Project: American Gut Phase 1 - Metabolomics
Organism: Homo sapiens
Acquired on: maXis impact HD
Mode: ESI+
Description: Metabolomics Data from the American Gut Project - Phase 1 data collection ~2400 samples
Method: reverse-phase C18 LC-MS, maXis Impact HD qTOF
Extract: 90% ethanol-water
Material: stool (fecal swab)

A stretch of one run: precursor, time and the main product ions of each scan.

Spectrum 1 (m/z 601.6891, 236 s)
133.0851:100; 89.0583:99; 221.1376:64; 177.1102:60; 199.1243:44; 155.0960:41; 188.1024:37; 146.0948:29; 358.1691:24; 124.0805:24; 117.0889:23; 168.1085:22; 393.2090:22; 265.1646:20; 87.0421:20; 166.0875:17; 210.1154:15; 359.1815:14; 243.1427:13; 245.1419:13; 254.1428:13; 232.1233:12; 90.0601:12; 493.7651:12; 599.3253:12; 207.0538:11; 161.1088:10; 214.7986:10; 325.2906:10; 523.2869:10; 131.0710:10; 159.0533:10; 175.0936:10; 190.1196:10; 271.1675:10; 600.0236:10.

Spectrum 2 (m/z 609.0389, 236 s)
133.0845:100; 89.0582:72; 177.1104:62; 303.1693:43; 180.1009:40; 221.1378:36; 606.3255:31; 199.1244:29; 358.1778:23; 124.0793:21; 155.0995:20; 243.1499:18; 607.3236:16; 102.0668:14; 80.0529:13; 166.0891:13; 146.0906:12; 232.1291:11; 359.1795:11; 265.1634:10; 87.0414:9; 90.0609:9; 168.1052:9; 210.1144:8; 134.0882:8; 144.0741:8; 303.1346:7; 484.2342:7; 607.0264:7; 175.0954:6; 254.1393:6; 178.1128:6; 117.0891:6; 301.1577:5; 282.2053:5; 606.6662:5.

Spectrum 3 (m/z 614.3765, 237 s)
133.0846:100; 177.1107:87; 89.0581:66; 221.1380:52; 265.1657:38; 188.1010:29; 199.1238:27; 144.0775:24; 210.1129:21; 243.1533:17; 131.0700:17; 276.1575:17; 87.0459:15; 353.2079:14; 142.0929:13; 182.0803:13; 155.0949:13; 124.0778:13; 166.0931:13; 175.0977:13; 254.1415:13; 287.6900:12; 80.0514:12; 551.3040:11; 611.3120:11; 219.1236:11; 441.2707:11; 303.1721:10; 102.0729:10; 295.6902:10; 608.6879:10; 309.1890:10; 525.2858:10; 168.1058:10; 232.1279:10; 235.1563:9.

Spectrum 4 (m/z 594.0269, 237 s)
133.0840:100; 177.1117:84; 343.1625:84; 89.0587:63; 591.3162:44; 155.0986:44; 221.1401:36; 124.0780:30; 199.1259:27; 344.1705:26; 102.0665:24; 146.0921:23; 80.0527:17; 87.0421:14; 265.1674:14; 243.1506:13; 222.1387:12; 168.1055:10; 166.0904:10; 507.2004:10; 195.1320:10; 90.0607:9; 232.1283:9; 572.3263:9; 131.0732:9; 103.0411:9; 195.0942:9; 592.3189:8; 144.0720:8; 254.1337:8; 111.0726:8; 580.6696:8; 481.2625:7; 200.0403:7; 457.0223:7; 591.6533:7.

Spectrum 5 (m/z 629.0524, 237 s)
89.0588:100; 133.0851:81; 177.1107:73; 221.1370:38; 188.1020:37; 146.0927:35; 144.0743:34; 166.0855:29; 155.0988:27; 103.0368:17; 232.1288:16; 265.1621:16; 124.0802:16; 525.2876:13; 243.1472:12; 214.1218:11; 217.1053:11; 259.1631:11; 147.0701:11; 199.1266:11; 287.1641:10; 117.0880:10; 342.1904:10; 90.0641:10; 627.2646:10; 180.0978:9; 113.0589:9; 241.0996:9; 625.3732:9; 127.0772:8; 236.1213:8; 466.1570:8; 219.1187:8; 242.0896:8; 339.1901:8.

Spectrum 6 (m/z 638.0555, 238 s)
133.0847:100; 89.0582:83; 177.1113:58; 221.1377:38; 199.1246:23; 144.0781:23; 87.0414:21; 265.1626:19; 243.1504:19; 254.1398:17; 124.0806:16; 178.1136:12; 232.1276:12; 636.4051:11; 131.0676:11; 134.0854:10; 635.4171:10; 155.1020:10; 210.1198:10; 117.0894:10; 146.0931:10; 504.3242:9; 208.1261:9; 156.0995:8; 230.1502:8; 159.1003:8; 244.1516:8; 80.0523:8; 186.1133:7; 190.1179:7; 635.2933:7; 636.3116:6; 168.1015:6; 614.3427:6; 258.1551:6; 309.1860:6.

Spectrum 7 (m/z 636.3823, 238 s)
133.0843:100; 89.0581:94; 177.1107:46; 221.1367:42; 199.1267:36; 155.0994:36; 87.0424:29; 168.1072:24; 80.0524:18; 146.0952:15; 166.0868:15; 175.0941:15; 243.1437:14; 265.1656:13; 117.0883:12; 103.0370:12; 124.0780:12; 254.1435:11; 247.1002:10; 309.1857:9; 144.0732:9; 188.1048:9; 353.1920:8; 634.0217:8; 201.1057:8; 574.0082:8; 227.1147:7; 397.2495:7; 617.3658:7; 394.1805:7; 625.3656:7; 120.0737:7; 131.0648:7; 133.1662:7; 102.0688:6; 164.0905:6.

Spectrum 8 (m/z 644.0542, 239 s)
133.0835:100; 177.1110:96; 89.0583:92; 146.0943:21; 243.1509:21; 221.1367:17; 102.0682:17; 117.0909:14; 166.0908:14; 188.1021:14; 349.1855:13; 168.1046:13; 124.0774:12; 144.0777:12; 232.1302:12; 155.0939:12; 265.1640:12; 307.8474:12; 80.0520:11; 131.0672:11; 87.0421:11; 210.1165:11; 190.1207:10; 164.0918:10; 638.0358:10; 309.1937:10; 195.0950:9; 642.0728:9; 287.1891:9; 391.1902:9; 397.1843:9; 642.0505:9; 642.3748:8; 624.4224:8; 641.3525:8; 256.1670:8.

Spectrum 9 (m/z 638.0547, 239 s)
89.0580:100; 133.0842:83; 177.1114:74; 221.1414:56; 102.0663:35; 199.1275:26; 87.0435:22; 124.0792:21; 265.1630:20; 103.0374:17; 243.1504:17; 134.0868:17; 155.0996:16; 636.3043:16; 178.1110:15; 635.3698:15; 210.1170:14; 168.1046:11; 146.0941:11; 232.1295:10; 301.1545:10; 175.0948:10; 80.0526:9; 270.8417:9; 381.2531:9; 212.9591:8; 234.1421:8; 188.0802:8; 254.1272:8; 117.0909:8; 131.0685:8; 621.2967:8; 263.1437:8; 636.3552:7; 100.8650:7; 424.2733:7.

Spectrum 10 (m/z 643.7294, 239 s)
89.0583:100; 133.0856:53; 177.1125:43; 221.1352:23; 87.0409:16; 168.1101:15; 155.0986:12; 188.1012:12; 166.0882:11; 642.0571:11; 151.0604:10; 102.0660:10; 210.1239:10; 159.0986:10; 243.1514:10; 232.1266:9; 629.0746:9; 369.1456:8; 450.0773:8; 175.0916:8; 265.1606:8; 272.8242:7; 345.2485:7; 120.0720:7; 309.1861:7; 614.3422:7; 79.0461:7; 145.0480:7; 279.8249:7; 280.1759:7; 131.0631:7; 181.1001:7; 329.8795:7; 144.0745:7; 301.8322:7; 312.1529:7.

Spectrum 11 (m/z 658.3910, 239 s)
177.1116:100; 133.0845:77; 89.0588:63; 124.0806:27; 221.1374:27; 651.0622:23; 188.1023:23; 309.1917:20; 168.1009:17; 265.1600:16; 287.1447:16; 199.1254:16; 243.1445:16; 160.0471:15; 655.3296:14; 243.1243:14; 413.1648:14; 429.1233:14; 649.4089:13; 174.0761:13; 113.0583:12; 338.1530:12; 314.1378:12; 656.3107:12; 344.8968:11; 481.3009:11; 639.2921:11; 225.0872:11; 178.1094:11; 342.1979:11; 235.8095:10; 412.2363:10; 619.3752:10; 90.0663:10; 543.3732:10.

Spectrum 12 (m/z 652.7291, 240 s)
89.0585:100; 133.0843:98; 177.1104:80; 155.0983:41; 199.1254:38; 221.1396:29; 146.0937:23; 168.1056:20; 243.1487:20; 134.0872:19; 166.0874:19; 117.0903:16; 102.0667:15; 397.2530:14; 87.0424:14; 265.1547:13; 295.6978:11; 80.0531:11; 650.0263:10; 190.1135:9; 124.0811:9; 144.0767:9; 535.9514:8; 161.1136:7; 175.0986:7; 188.0986:7; 103.0366:7; 108.8540:7; 320.1794:7; 323.1884:7; 366.1634:7; 192.0989:7; 299.1245:7; 331.7111:7; 219.1217:7; 503.3269:6.

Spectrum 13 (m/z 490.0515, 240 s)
89.0583:100; 133.0844:97; 177.1068:31; 155.0975:29; 80.0525:21; 102.0669:20; 157.0895:17; 87.0461:16; 222.1429:16; 256.1658:14; 487.2743:11; 221.1663:11; 146.0976:10; 196.0893:10; 265.1677:10; 138.0920:10; 371.2238:10; 124.0816:9; 90.0615:9; 123.1112:9; 136.0942:9; 173.0736:9; 175.0834:9; 189.1754:8; 368.2103:8; 480.1646:8; 134.0865:8; 156.1050:8; 257.8186:8; 149.0859:8; 469.2394:8; 103.0370:8; 435.1081:8; 487.0172:8; 116.0754:8; 199.1241:8.

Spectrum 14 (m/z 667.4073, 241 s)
133.0847:100; 89.0579:59; 177.1104:38; 87.0419:13; 190.1181:13; 199.1221:12; 134.0896:11; 175.0945:11; 117.0886:10; 221.1363:10; 265.1623:10; 155.0971:10; 309.1581:9; 210.1152:9; 219.1164:9; 243.1499:9; 665.0195:9; 397.2259:8; 200.9208:8; 344.2224:8; 295.6871:7; 435.1509:7; 664.7105:7; 418.2745:6; 351.2138:6; 146.0917:6; 147.0362:6; 664.8550:6; 540.3155:6; 664.0329:6; 664.4453:6; 200.1281:6; 275.1577:6; 514.9826:6; 645.3491:6; 127.0830:5.

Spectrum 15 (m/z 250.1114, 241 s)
182.0460:100; 250.1131:71; 183.0510:12; 236.0991:11; 230.0765:10; 248.0383:10; 165.0243:8; 194.0526:8; 243.1502:7; 134.0409:7; 143.0831:6; 207.9429:6; 155.0433:6; 167.0196:6; 79.0530:6; 175.1133:6; 231.2189:6.

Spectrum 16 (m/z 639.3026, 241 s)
301.1544:100; 133.0848:92; 639.3057:87; 429.1660:62; 177.1130:43; 89.0580:40; 431.1826:40; 328.1412:27; 637.3363:24; 219.1282:20; 300.1363:20; 243.1534:20; 256.1588:19; 519.2511:18; 229.1338:18; 303.1319:17; 232.1186:16; 430.1807:16; 636.2881:16; 302.1601:15; 124.0783:14; 271.1017:14; 266.1641:13; 285.1110:13; 318.1667:13; 207.1192:12; 417.1685:12; 431.1429:12; 329.1436:12; 385.1874:12; 395.1797:12; 284.1587:12; 635.6699:12; 241.1430:11; 279.1380:11; 151.0466:11.

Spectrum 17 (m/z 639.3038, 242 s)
639.3023:100; 301.1562:56; 429.1631:37; 431.1758:34; 177.1111:25; 637.3656:21; 133.0860:15; 133.1000:15; 87.0401:15; 401.1689:15; 303.1330:13; 329.1525:12; 464.1716:12; 470.1172:12; 492.3116:12; 224.1105:12; 287.1388:12; 289.1550:12; 302.1044:12; 637.2836:12; 213.8067:11; 297.1516:11; 508.7963:11; 257.1292:11; 636.2949:11; 289.0699:11; 255.0839:10; 361.1692:10; 483.2289:10; 272.8269:10; 94.0672:10; 288.0723:10; 469.2342:10; 498.2347:10; 636.3811:10; 151.0617:9.

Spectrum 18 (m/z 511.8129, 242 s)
89.0584:100; 133.0845:87; 177.1120:41; 221.1403:28; 102.0665:23; 124.0789:22; 155.0943:19; 133.0639:14; 168.1059:13; 188.1039:11; 243.1521:11; 87.0420:10; 80.0544:10; 190.1144:9; 146.0937:8; 509.2895:8; 199.1254:8; 175.0910:7; 99.9836:7; 233.7893:7; 153.0905:7; 166.0903:7; 493.2676:7; 102.0227:7; 232.1292:6; 415.2525:6; 246.9922:6; 459.2971:6; 140.1015:6; 257.1532:6; 178.0882:6; 143.0698:5; 167.0896:5; 230.1565:5; 144.0766:5; 161.1341:5.

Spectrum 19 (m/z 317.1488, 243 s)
229.1337:100; 257.1268:87; 289.1548:87; 317.1465:83; 271.1468:72; 299.1367:46; 200.0946:26; 227.1182:24; 185.1070:18; 169.0887:17; 152.0676:16; 254.1250:16; 242.0848:14; 212.1977:13; 271.0145:13; 281.1737:13; 160.0861:12; 183.0242:12; 246.1212:12; 257.1591:12; 171.0960:12; 172.1102:12; 138.0916:11; 235.1367:11; 107.0850:11; 157.1003:11; 199.0858:11; 232.0827:10; 239.1116:10; 136.0730:10; 255.1332:10; 160.1076:9; 166.9959:9; 186.1175:9; 274.1255:9; 186.0906:9.

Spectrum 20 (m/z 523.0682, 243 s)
133.0846:100; 89.0577:84; 177.1068:68; 80.0537:60; 124.0791:56; 102.0676:52; 155.0996:44; 221.1384:34; 87.0423:32; 188.1016:31; 168.1065:20; 232.1320:19; 144.0773:18; 210.1160:18; 146.0928:17; 199.1252:17; 190.1182:15; 324.1931:14; 521.3498:14; 195.1041:13; 142.0600:13; 166.0891:13; 520.2757:12; 131.0677:11; 282.8249:11; 325.1220:11; 134.0936:10; 492.2834:10; 521.3206:10; 127.0442:10; 149.1428:10; 200.1328:9; 276.1494:9; 350.8637:9; 485.3117:9; 123.1139:9.

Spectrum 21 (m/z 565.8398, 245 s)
133.0844:100; 89.0580:63; 80.0531:39; 177.1100:33; 124.0804:31; 221.1396:28; 188.1010:27; 146.0940:23; 102.0680:21; 155.0963:20; 301.8452:16; 351.9584:15; 563.3840:15; 564.3075:15; 230.1007:14; 90.0594:14; 175.0953:14; 219.1092:13; 229.8074:13; 254.1451:13; 144.0765:12; 343.8346:12; 563.3312:12; 243.1543:12; 155.9340:11; 351.1979:11; 87.0421:11; 394.2269:11; 147.9201:10; 392.7519:10; 265.1560:10; 287.1432:10; 298.1760:10; 521.3803:10; 119.0790:9; 212.1323:9.

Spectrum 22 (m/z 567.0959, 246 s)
133.0839:100; 89.0583:62; 177.1112:44; 124.0801:43; 155.0985:38; 146.0920:23; 102.0653:21; 199.1233:19; 87.0417:16; 144.0751:16; 221.1337:15; 243.1447:10; 210.1184:9; 309.1854:9; 117.0902:8; 168.1105:8; 188.1031:8; 219.1177:8; 80.0556:7; 393.2090:7; 190.1176:6; 256.0998:6; 308.1901:6; 375.2102:6; 232.1339:6; 220.8038:5; 565.3717:5; 276.1552:5; 146.0748:5; 244.1687:5; 164.1031:5; 131.0676:5; 249.1001:4; 254.1512:4; 564.3149:4; 489.1557:4.

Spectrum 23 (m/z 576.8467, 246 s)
133.0849:100; 89.0584:79; 177.1100:69; 199.1251:47; 155.0968:41; 221.1372:35; 168.1053:32; 80.0528:32; 87.0408:31; 124.0790:29; 232.1332:23; 166.0923:21; 102.0670:19; 188.1018:19; 210.1154:16; 146.0925:15; 144.0727:15; 276.1544:14; 243.1550:14; 257.1153:13; 100.9930:13; 353.2147:12; 463.2745:12; 131.0710:12; 103.0736:11; 279.8269:11; 393.2095:11; 438.1686:11; 421.8444:10; 207.7943:10; 119.0393:9; 522.3002:9; 203.1383:9; 299.8372:9; 314.8710:9; 575.1957:9.

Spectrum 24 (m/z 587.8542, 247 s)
133.0854:100; 89.0583:80; 177.1109:58; 343.1654:51; 221.1392:40; 87.0429:30; 146.0929:25; 199.1291:25; 166.0880:21; 102.0647:19; 254.1382:19; 287.1639:17; 195.0887:17; 80.0554:17; 124.0772:16; 155.0974:15; 188.1024:15; 298.1733:15; 134.0913:14; 131.0659:14; 265.1582:13; 314.2360:12; 243.1477:12; 283.1762:11; 300.1480:11; 551.3555:11; 124.0269:11; 232.1276:11; 263.1389:11; 159.0967:10; 397.2334:10; 111.0809:10; 513.2628:10; 585.6449:10; 424.9219:9; 220.8065:9.

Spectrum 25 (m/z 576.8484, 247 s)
133.0836:100; 89.0575:56; 102.0651:46; 146.0929:39; 177.1158:30; 124.0791:21; 199.1226:14; 221.1370:12; 243.1580:12; 111.0701:11; 230.1471:11; 80.0526:9; 87.0414:9; 573.3333:9; 178.1145:8; 301.1493:8; 438.1727:8; 144.0728:8; 166.0898:8; 188.1076:7; 571.2904:7; 575.2295:7; 155.0983:7; 196.0852:7; 400.2458:7; 517.3018:7; 527.2802:7; 97.1080:7; 565.2598:7; 175.0943:6; 212.1397:6; 279.8466:6; 345.1370:6; 214.1234:6; 221.0940:6; 276.8433:6.

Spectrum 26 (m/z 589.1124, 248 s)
133.0848:100; 89.0573:87; 177.1104:69; 102.0674:43; 221.1362:39; 188.1054:29; 155.0966:20; 343.1659:19; 131.0696:19; 124.0804:19; 80.0530:18; 464.2257:16; 146.0902:14; 243.1484:13; 279.8444:12; 265.1617:12; 178.1144:11; 190.1212:11; 164.0697:10; 465.2278:9; 199.1264:9; 309.1899:9; 87.0424:9; 103.0357:8; 466.2346:8; 587.3389:7; 90.0634:7; 586.3539:7; 349.1867:7; 117.0879:6; 144.0770:6; 575.5809:6; 254.1418:6; 475.7812:6; 147.0634:6; 244.9170:6.

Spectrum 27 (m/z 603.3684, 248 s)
89.0582:100; 133.0842:97; 177.1119:62; 221.1369:42; 166.0873:38; 102.0665:35; 124.0807:34; 87.0423:26; 188.1024:24; 146.0915:22; 131.0675:20; 80.0539:19; 168.1051:19; 144.0742:19; 243.1489:18; 190.1192:17; 148.0711:16; 155.0997:15; 600.3508:14; 289.1555:12; 245.1263:11; 258.8165:11; 305.1494:11; 222.1463:10; 199.1279:10; 214.1247:10; 215.0742:9; 303.1374:9; 326.1819:9; 599.8384:9; 180.1059:9; 237.1497:9; 294.8298:9; 600.3179:9; 115.0751:8; 276.1594:8.

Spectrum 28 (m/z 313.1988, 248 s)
313.1954:100; 148.0574:11; 213.1187:11; 311.1848:11; 217.0902:11; 276.2091:11; 194.0831:10; 223.1318:10; 95.0456:10; 83.0865:10; 195.0902:9; 121.0618:9; 163.0368:9; 227.1126:9; 277.2055:8; 130.9976:8; 143.9860:8; 253.0836:8; 259.2032:8; 275.1403:8; 283.1418:8; 295.2248:8; 155.1417:7; 298.1152:7; 297.1330:7; 193.1203:7; 267.1610:6; 79.0514:6; 311.1473:5.

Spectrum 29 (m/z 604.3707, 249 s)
133.0831:100; 177.1137:43; 89.0583:43; 166.0899:39; 221.1366:29; 199.1315:27; 124.0790:27; 80.0518:26; 243.1487:24; 117.0891:16; 373.1992:16; 180.1032:15; 188.1021:15; 289.1585:13; 103.0361:13; 555.0939:13; 480.2264:12; 301.1609:11; 146.0908:11; 213.7915:11; 229.1375:10; 602.3589:10; 134.0914:10; 179.1001:9; 240.1123:9; 278.1511:9; 302.1078:9; 586.3422:9; 90.0599:9; 129.0539:9; 295.6890:9; 227.1102:9; 245.1416:9; 152.0572:8; 190.1141:8; 232.1248:8.

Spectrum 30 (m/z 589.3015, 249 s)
589.3062:100; 464.2189:46; 465.2253:40; 346.1906:30; 133.0848:28; 466.2340:22; 177.1109:20; 343.1609:20; 89.0583:17; 221.1340:17; 421.2321:15; 124.0808:13; 467.2317:11; 392.1940:10; 406.2118:9; 102.0677:9; 131.0694:9; 333.1814:8; 199.1207:8; 348.2104:8; 87.0418:8; 422.2374:7; 301.1552:7; 347.1906:7; 175.0937:6; 336.8800:6; 309.1886:5; 155.1015:5; 455.9804:5; 235.1121:5; 191.0938:4; 98.0650:4; 188.1046:4; 279.8424:4; 586.3856:4; 90.0630:4.

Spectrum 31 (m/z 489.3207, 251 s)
471.3156:100; 133.0847:31; 213.0921:30; 472.3141:30; 287.2345:20; 435.2859:20; 157.1022:18; 89.0635:16; 203.1031:16; 487.1530:16; 215.1061:16; 90.0608:15; 243.1155:14; 171.0439:13; 175.1108:13; 91.0524:12; 163.0569:12; 253.1707:12; 84.0718:11; 159.1142:11; 305.1403:11; 453.3074:11; 155.0962:11; 189.1359:11; 233.1379:11; 322.1652:11; 405.2531:11; 231.0985:11; 415.1559:11; 204.0990:10; 213.1653:10; 477.5672:10; 295.1777:10; 221.2206:10; 361.2259:10; 476.1131:10.

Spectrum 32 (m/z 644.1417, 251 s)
177.1113:100; 89.0581:91; 133.0844:87; 243.1562:46; 87.0415:37; 155.0995:37; 102.0675:29; 117.0898:28; 199.1222:28; 204.0679:25; 429.1564:22; 562.1933:16; 124.0775:15; 151.1119:15; 278.9814:15; 235.8037:15; 641.3654:14; 641.3228:14; 441.2598:13; 190.1233:13; 309.1880:13; 323.8416:13; 156.9249:12; 271.1653:12; 221.1346:12; 415.2542:12; 642.2719:11; 85.9539:11; 99.0795:11; 207.7846:11; 248.8129:11; 232.1336:11; 347.8638:10; 642.5817:10; 161.1204:10; 287.1152:10.

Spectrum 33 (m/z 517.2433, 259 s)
517.2479:100; 439.2085:68; 185.0956:35; 133.0838:33; 397.1993:32; 245.1155:29; 351.1942:27; 89.0576:26; 440.2195:25; 177.1119:20; 95.0464:20; 457.2259:19; 380.1928:19; 352.2014:17; 415.2165:17; 221.1437:16; 421.2006:16; 155.0994:15; 169.0980:15; 165.0695:14; 171.0809:14; 247.1186:14; 166.0904:13; 277.1520:13; 379.1891:13; 479.2051:13; 233.1175:12; 124.0804:12; 231.0902:12; 163.1068:11; 416.2072:11; 187.1113:11; 249.1078:11; 496.1634:11; 259.1020:11; 254.1317:10.

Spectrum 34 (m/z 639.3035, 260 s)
639.3032:100; 429.1631:42; 301.1533:42; 516.2377:24; 133.0845:21; 431.1735:17; 430.1705:17; 89.0575:16; 328.1412:15; 302.1567:14; 124.0768:13; 241.1283:12; 329.1454:11; 166.0896:10; 636.3091:10; 432.1823:9; 221.1363:9; 177.1129:8; 273.1179:8; 517.2415:8; 102.0651:7; 288.1388:7; 269.1248:6; 401.1777:6; 233.0638:6; 353.2336:6; 385.1796:6; 321.1519:6; 103.0372:6; 344.1726:5; 284.1497:5; 465.2806:5; 369.1794:5; 168.1083:5; 411.1608:5; 287.1598:5.

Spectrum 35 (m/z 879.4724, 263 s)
879.4712:100; 631.3065:86; 507.2350:41; 632.3162:39; 508.2488:36; 255.1638:23; 448.2245:17; 468.2521:16; 839.0612:15; 479.1685:14; 225.0570:14; 451.1911:14; 523.1138:14; 375.1903:13; 315.1744:13; 506.2079:13; 815.2714:13; 487.2339:11; 633.3381:11; 237.1426:10; 542.3120:10; 598.7109:10; 634.2596:10; 784.0961:10; 297.1558:10; 360.0931:10; 508.0180:10; 581.3602:10; 619.1343:10; 133.0842:9; 267.1700:9; 286.1526:9; 390.1884:9; 685.4219:9; 596.6578:9; 780.9036:9.

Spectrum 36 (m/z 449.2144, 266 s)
449.2129:100; 124.0780:9; 136.0900:8; 177.1299:8; 447.2317:7; 168.0510:7; 145.1009:6; 225.2172:6; 397.2489:6; 131.0860:6; 367.1387:6; 219.1388:6; 337.9218:6; 410.2666:6; 215.1146:5; 141.0889:5; 447.2869:5; 415.2674:5; 431.2221:5; 177.1083:5; 430.1406:5; 87.0404:5; 133.0879:5; 144.0109:4; 185.9534:4; 269.1830:4; 155.1053:4; 249.0910:4; 79.0519:4; 200.1306:4; 276.1139:4; 314.1365:4; 341.2034:4; 382.0153:4; 187.1051:4; 265.1959:4.

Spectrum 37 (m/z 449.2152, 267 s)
449.2158:100; 171.1138:12; 164.1507:10; 395.3037:9; 129.0516:9; 254.1585:8; 371.8766:8; 183.1092:8; 213.1641:8; 327.1570:8; 284.2013:7; 404.4985:7; 417.2390:7; 433.4726:7; 313.1993:7; 174.0730:7; 333.9585:7; 377.2414:7; 446.2755:7; 166.0888:7; 187.1066:7; 343.2686:7; 99.0806:6; 131.0847:6; 153.1556:6; 219.1033:6; 248.0977:6; 287.2128:6; 368.7575:6; 184.0706:6; 305.1500:6; 199.0986:6; 292.9207:6; 318.2340:6; 107.0809:5; 147.1181:5.

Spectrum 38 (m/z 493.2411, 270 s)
493.2422:100; 491.2984:20; 477.2317:10; 491.3362:8; 270.7026:7; 221.1478:7; 490.3322:6; 382.1338:6; 259.8062:6; 269.1614:6; 301.1660:6; 387.1470:5; 490.7806:5; 287.1767:5; 409.2553:5; 311.1554:5; 293.2180:5; 471.8813:5; 89.0547:5; 360.6635:5; 124.0832:5; 147.1175:5; 234.1516:5; 275.9955:5; 324.1237:5; 331.9563:5; 340.0993:5; 391.1768:5; 117.0741:4; 189.9989:4; 200.1556:4; 231.1020:4; 255.1636:4; 125.0823:4; 448.9058:4; 475.2797:4.

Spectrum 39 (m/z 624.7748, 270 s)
622.0283:100; 623.0316:17; 343.1653:11; 540.0059:7; 591.3183:6.

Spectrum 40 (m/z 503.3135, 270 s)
503.3182:100; 87.0399:13; 501.7572:13; 133.0869:11; 297.1210:10; 372.2341:10; 376.1333:10; 183.0986:9; 109.0960:8; 387.3053:8; 487.2727:8; 249.1453:8; 424.0832:7; 458.2932:7; 460.2084:7; 135.1100:7; 215.0303:7; 233.0673:7; 444.9882:7; 124.0736:7; 263.2355:7; 270.1077:7; 192.0918:6; 393.1798:6; 95.0864:6; 130.0965:6; 273.1852:6; 287.2342:6; 410.8513:6; 437.2345:6; 442.2415:6; 486.3083:6; 442.7954:6; 451.3340:6; 276.1475:6; 281.1882:6.
